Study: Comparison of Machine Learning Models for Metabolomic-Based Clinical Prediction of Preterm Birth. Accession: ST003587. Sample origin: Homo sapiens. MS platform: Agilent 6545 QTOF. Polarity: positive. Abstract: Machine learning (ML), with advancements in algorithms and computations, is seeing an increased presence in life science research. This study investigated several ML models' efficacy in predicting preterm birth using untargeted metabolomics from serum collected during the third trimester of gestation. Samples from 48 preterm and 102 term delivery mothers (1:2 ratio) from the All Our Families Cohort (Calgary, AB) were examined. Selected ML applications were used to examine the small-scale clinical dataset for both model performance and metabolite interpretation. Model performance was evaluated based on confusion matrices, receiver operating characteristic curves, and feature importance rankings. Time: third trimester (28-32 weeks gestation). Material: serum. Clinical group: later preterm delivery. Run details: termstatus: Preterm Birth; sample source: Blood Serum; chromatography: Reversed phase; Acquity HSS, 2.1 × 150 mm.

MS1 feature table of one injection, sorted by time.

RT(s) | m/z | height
604 | 261.183 | 3.8e2
605 | 339.192 | 3.1e2
605 | 202.591 | 4.2e2
605 | 90.976 | 2.8e2
606 | 147.031 | 3.1e2
606 | 467.260 | 6.2e2
606 | 465.820 | 5.7e2
606 | 468.298 | 1.1e3
607 | 321.239 | 2.9e2
608 | 296.146 | 3.7e2
608 | 349.060 | 3.0e2
608 | 104.107 | 1.3e3
608 | 297.146 | 8.0e2
608 | 580.291 | 5.3e2
608 | 445.312 | 3.2e2
609 | 515.312 | 5.5e2
609 | 298.144 | 4.6e2
609 | 309.182 | 2.9e2
609 | 568.336 | 8.8e2
609 | 292.654 | 6.2e2
609 | 98.984 | 4.7e2
609 | 268.650 | 4.6e2
609 | 603.298 | 3.1e2
609 | 267.172 | 9.1e2
609 | 140.068 | 9.1e2
609 | 586.308 | 4.5e2
610 | 92.503 | 5.8e2
610 | 295.644 | 4.2e2
610 | 329.207 | 4.1e2
611 | 636.435 | 3.1e2
611 | 585.370 | 4.3e2
611 | 400.378 | 3.6e2
612 | 635.433 | 9.9e2
612 | 443.807 | 4.5e2
612 | 212.053 | 2.8e2
612 | 311.145 | 3.3e2
612 | 446.284 | 1.2e3
612 | 70.013 | 4.5e2
613 | 369.099 | 3.0e2
613 | 100.956 | 3.3e2
